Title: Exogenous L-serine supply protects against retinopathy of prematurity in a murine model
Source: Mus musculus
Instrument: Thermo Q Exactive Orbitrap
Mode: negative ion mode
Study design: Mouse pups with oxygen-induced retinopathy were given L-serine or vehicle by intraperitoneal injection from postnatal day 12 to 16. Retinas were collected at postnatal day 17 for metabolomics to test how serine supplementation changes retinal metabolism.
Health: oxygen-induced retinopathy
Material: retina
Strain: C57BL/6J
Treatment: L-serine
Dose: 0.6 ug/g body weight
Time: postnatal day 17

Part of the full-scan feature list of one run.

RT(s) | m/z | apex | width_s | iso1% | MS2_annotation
171 | 79.9561 | 1.5e5 | 8 | - |
171 | 279.2315 | 1.4e5 | 12 | - |
171 | 156.0552 | 1.4e5 | 21 | - |
171 | 315.1026 | 1.3e5 | 6 | - |
171 | 97.0394 | 1.3e5 | 24 | - |
171 | 468.2267 | 1.3e5 | 10 | - |
171 | 308.1526 | 1.2e5 | 9 | - |
171 | 425.2216 | 1.2e5 | 9 | - |
172 | 106.0396 | 1.7e7 | 185 | - |
172 | 107.0237 | 2.0e5 | 10 | - |
172 | 158.0457 | 1.5e5 | 37 | - |
172 | 225.0881 | 1.4e5 | 23 | - |
172 | 640.3986 | 1.3e5 | 10 | - |
172 | 117.0193 | 1.1e5 | 38 | - |
172 | 429.2159 | 1.0e5 | 12 | - |
174 | 279.1259 | 3.0e6 | 12 | 12 |
174 | 227.2004 | 3.8e5 | 10 | 11 |
174 | 253.2162 | 2.4e5 | 12 | - |
174 | 204.0874 | 1.8e5 | 30 | - |
174 | 762.5060 | 1.6e5 | 30 | 41 |
174 | 106.0200 | 1.3e5 | 30 | - |
174 | 329.0457 | 1.2e5 | 7 | - |
175 | 281.1415 | 1.4e7 | 8 | 12 |
175 | 252.0723 | 2.6e6 | 10 | 9 |
175 | 374.2436 | 4.8e5 | 10 | 21 |
175 | 195.9676 | 1.2e5 | 21 | - |
177 | 199.1690 | 7.7e5 | 8 | 13 |
179 | 236.0949 | 1.6e6 | 8 | 8 |
179 | 230.9956 | 3.1e5 | 8 | 9 |
180 | 293.1747 | 1.2e6 | 10 | 17 |
180 | 185.1532 | 2.8e5 | 10 | 10 |
180 | 236.1039 | 2.4e5 | 10 | 15 |
180 | 221.1533 | 2.0e5 | 10 | 13 |
180 | 248.0788 | 1.3e5 | 11 | - |
182 | 162.0658 | 2.3e5 | 37 | - |
182 | 237.0782 | 1.4e5 | 11 | 23 |
182 | 225.1231 | 1.1e5 | 9 | - |
183 | 130.0396 | 5.9e5 | 34 | 7 |
185 | 171.1376 | 1.9e6 | 9 | 8 |
185 | 295.1208 | 5.6e5 | 11 | 13 |
185 | 820.5689 | 1.6e5 | 56 | 51 |
185 | 220.0822 | 1.5e5 | 18 | - |
185 | 202.0720 | 1.2e5 | 37 | - |
186 | 236.0772 | 9.3e6 | 9 | 8 |
186 | 188.1100 | 8.8e6 | 9 | 8 |
186 | 297.1365 | 6.1e6 | 9 | 11 |
186 | 116.0525 | 5.1e5 | 9 | - |
188 | 165.0393 | 4.3e5 | 6 | - |
188 | 80.9639 | 3.5e5 | 13 | - |
188 | 94.9957 | 3.1e5 | 7 | - |
188 | 173.0236 | 2.5e5 | 9 | - |
190 | 329.1891 | 3.7e5 | 9 | 17 |
191 | 157.1219 | 2.7e6 | 8 | 7 |
192 | 220.0999 | 3.6e5 | 7 | 11 |
192 | 794.5533 | 1.3e5 | 50 | - |
192 | 270.1158 | 1.1e5 | 7 | - |
192 | 229.9348 | 1.1e5 | 9 | - |
194 | 92.0241 | 5.4e5 | 35 | - |
197 | 150.0004 | 6.7e5 | 8 | 5 |
199 | 143.1062 | 3.8e5 | 6 | - |
200 | 188.0372 | 1.1e5 | 5 | 17 |
201 | 112.9841 | 1.4e7 | 7 | 1 |
201 | 68.9944 | 2.1e6 | 7 | - |
203 | 213.9623 | 7.7e6 | 11 | 6 |
203 | 242.1749 | 8.9e5 | 6 | 9 |
203 | 313.1314 | 1.9e5 | 8 | 10 |
204 | 265.1466 | 1.4e7 | 6 | 13 |
204 | 281.1415 | 3.9e5 | 6 | 14 |
204 | 236.0772 | 2.8e5 | 6 | - |
204 | 295.1208 | 1.4e5 | 6 | - |
204 | 279.1259 | 1.3e5 | 6 | - |
204 | 349.9806 | 1.2e5 | 6 | - |
204 | 351.9787 | 1.1e5 | 6 | - |
206 | 114.9348 | 1.6e6 | 12 | 1 |
206 | 203.8676 | 2.1e5 | 8 | - |
206 | 123.9006 | 2.0e5 | 18 | - |
206 | 205.8657 | 1.6e5 | 8 | - |
207 | 194.8672 | 1.7e5 | 9 | - |
207 | 196.8653 | 1.6e5 | 9 | - |
208 | 105.9346 | 1.3e5 | 15 | - |
211 | 188.9848 | 2.4e5 | 9 | 7 |
214 | 790.5376 | 1.7e5 | 58 | 47 |
217 | 165.9774 | 2.7e7 | 12 | 7 |
217 | 166.9770 | 2.9e5 | 12 | - |
217 | 133.9763 | 1.5e5 | 5 | - |
219 | 165.9396 | 1.5e5 | 11 | 9 |
220 | 166.0166 | 1.6e5 | 10 | - |
221 | 134.0054 | 3.1e7 | 22 | 8 |
222 | 197.9674 | 7.0e5 | 23 | 8 |
222 | 135.0050 | 1.5e5 | 21 | - |
224 | 80.9639 | 3.1e5 | 30 | - |
226 | 133.9770 | 2.3e5 | 16 | 7 |
233 | 133.9775 | 1.4e5 | 14 | - |
235 | 68.0129 | 2.9e5 | 5 | - |
235 | 125.0342 | 1.5e5 | 5 | - |
235 | 98.0235 | 1.2e5 | 14 | - |
235 | 111.0186 | 1.2e5 | 5 | - |
235 | 99.0186 | 1.1e5 | 5 | - |
236 | 105.0444 | 3.3e5 | 106 | - |
236 | 134.0344 | 2.9e5 | 78 | - |
238 | 106.0196 | 1.2e5 | 18 | - |
243 | 265.1467 | 6.6e5 | 17 | 10 |
243 | 91.0208 | 3.6e5 | 17 | - |
252 | 212.0009 | 1.7e5 | 10 | 6 |
260 | 144.0473 | 3.4e5 | 23 | - |
260 | 192.0143 | 1.8e5 | 25 | 7 |
266 | 106.0199 | 1.1e5 | 27 | - |
270 | 133.9902 | 1.9e5 | 20 | - |
278 | 121.0393 | 1.2e6 | 16 | 4 |
278 | 194.0114 | 1.4e5 | 30 | - |
281 | 125.0342 | 2.4e5 | 25 | 5 |
284 | 85.0282 | 2.5e5 | 193 | 4 |
286 | 82.9528 | 6.9e5 | 12 | - |
287 | 84.9499 | 2.2e5 | 12 | - |
296 | 152.0008 | 1.4e5 | 17 | - |
306 | 110.9743 | 5.2e5 | 13 | - |
310 | 126.9035 | 2.4e5 | 11 | - |
310 | 154.9458 | 2.4e5 | 67 | - |
310 | 161.9673 | 1.2e5 | 16 | - |
316 | 172.9564 | 4.7e5 | 55 | - |
327 | 111.0185 | 4.5e5 | 18 | 4 |
328 | 146.9644 | 1.8e5 | 14 | - |
332 | 119.9932 | 1.4e6 | 13 | 2 |
337 | 104.0162 | 4.6e5 | 19 | 3 |
339 | 151.9830 | 1.4e5 | 20 | - |
350 | 189.0325 | 1.9e6 | 22 | 5 |
350 | 103.0387 | 1.7e5 | 19 | - |
350 | 362.9980 | 1.1e5 | 19 | - |
352 | 155.0447 | 5.5e5 | 22 | 5 |
358 | 181.0491 | 2.3e5 | 18 | 10 |
358 | 111.0550 | 1.7e5 | 30 | - |
361 | 132.0110 | 7.0e5 | 20 | 3 |
364 | 134.0456 | 3.2e6 | 20 | 4 |
371 | 196.0271 | 1.9e6 | 21 | 4 |
371 | 137.0341 | 1.1e5 | 19 | - |
372 | 166.0164 | 3.7e6 | 20 | 3 |
378 | 178.0165 | 3.1e5 | 20 | 5 |
386 | 218.1020 | 2.8e6 | 24 | 8 |
387 | 172.9564 | 3.8e5 | 24 | - |
387 | 154.9458 | 2.0e5 | 24 | - |
390 | 83.0238 | 9.7e5 | 6 | - |
397 | 83.0238 | 7.9e5 | 59 | - |
398 | 462.1716 | 2.9e5 | 9 | 17 |
399 | 279.0377 | 1.1e5 | 21 | 10 |
400 | 152.0008 | 4.0e5 | 17 | 4 |
402 | 111.0185 | 3.9e6 | 18 | 4 |
402 | 306.0566 | 2.9e5 | 19 | 9 |
403 | 243.0610 | 1.6e6 | 18 | 8 |
404 | 487.1305 | 2.7e5 | 15 | 17 |
411 | 129.0177 | 3.5e5 | 6 | - |
412 | 89.0382 | 5.6e5 | 6 | - |
412 | 89.0375 | 2.2e5 | 8 | - |
413 | 89.0075 | 6.7e5 | 8 | - |
416 | 187.0404 | 1.2e6 | 14 | 6 |
416 | 191.0182 | 7.1e5 | 17 | - |
416 | 89.0382 | 7.0e5 | 5 | 4 |
416 | 130.0395 | 2.6e5 | 43 | - |
416 | 190.0719 | 1.1e5 | 41 | - |
417 | 129.0177 | 4.9e5 | 12 | 5 |
420 | 186.0440 | 2.6e5 | 13 | - |
420 | 87.0075 | 1.3e5 | 19 | - |
421 | 89.0228 | 6.8e7 | 18 | 3 |
421 | 103.0386 | 4.2e5 | 18 | 5 |
421 | 221.0109 | 2.3e5 | 14 | - |
422 | 270.9743 | 1.4e5 | 17 | - |
424 | 89.0383 | 6.2e5 | 9 | 4 |
424 | 89.0078 | 5.9e5 | 9 | - |
424 | 160.0597 | 1.2e5 | 14 | 10 |
425 | 89.0380 | 5.7e5 | 5 | 4 |
426 | 92.0240 | 4.6e5 | 18 | 5 |
426 | 293.0505 | 1.4e5 | 16 | 17 |
426 | 146.0442 | 1.2e5 | 15 | - |
427 | 157.0116 | 1.5e5 | 18 | - |
428 | 135.0296 | 5.0e6 | 16 | 4 |
428 | 112.0501 | 1.2e5 | 16 | - |
432 | 124.9899 | 3.1e6 | 14 | 1 |
437 | 91.0288 | 3.8e5 | 34 | - |
442 | 164.0701 | 2.2e6 | 17 | 8 |
442 | 174.0974 | 7.9e5 | 16 | - |
443 | 338.0356 | 1.1e5 | 13 | - |
448 | 172.9564 | 5.3e5 | 19 | - |
448 | 154.9458 | 2.9e5 | 22 | - |
451 | 105.9346 | 1.1e5 | 35 | - |
452 | 189.0390 | 2.7e5 | 14 | 7 |
455 | 128.0087 | 1.9e6 | 8 | - |
455 | 217.0816 | 3.6e5 | 18 | 7 |
455 | 301.9993 | 1.1e5 | 7 | - |
456 | 123.9006 | 1.1e5 | 35 | - |
457 | 128.0338 | 6.1e6 | 17 | 4 |
457 | 134.0476 | 2.0e5 | 11 | - |
457 | 149.9930 | 1.7e5 | 228 | - |
460 | 266.9923 | 2.2e5 | 10 | 9 |
460 | 396.1147 | 1.7e5 | 13 | 17 |
460 | 267.1493 | 1.6e5 | 7 | 10 |
463 | 142.9971 | 2.1e5 | 15 | 6 |
464 | 320.0610 | 1.8e5 | 15 | 16 |
464 | 134.0477 | 1.5e5 | 7 | - |
464 | 302.0505 | 1.1e5 | 14 | - |
465 | 535.1530 | 1.8e6 | 15 | 19 | C20H23N8O10-
465 | 91.0288 | 2.4e5 | 10 | - |
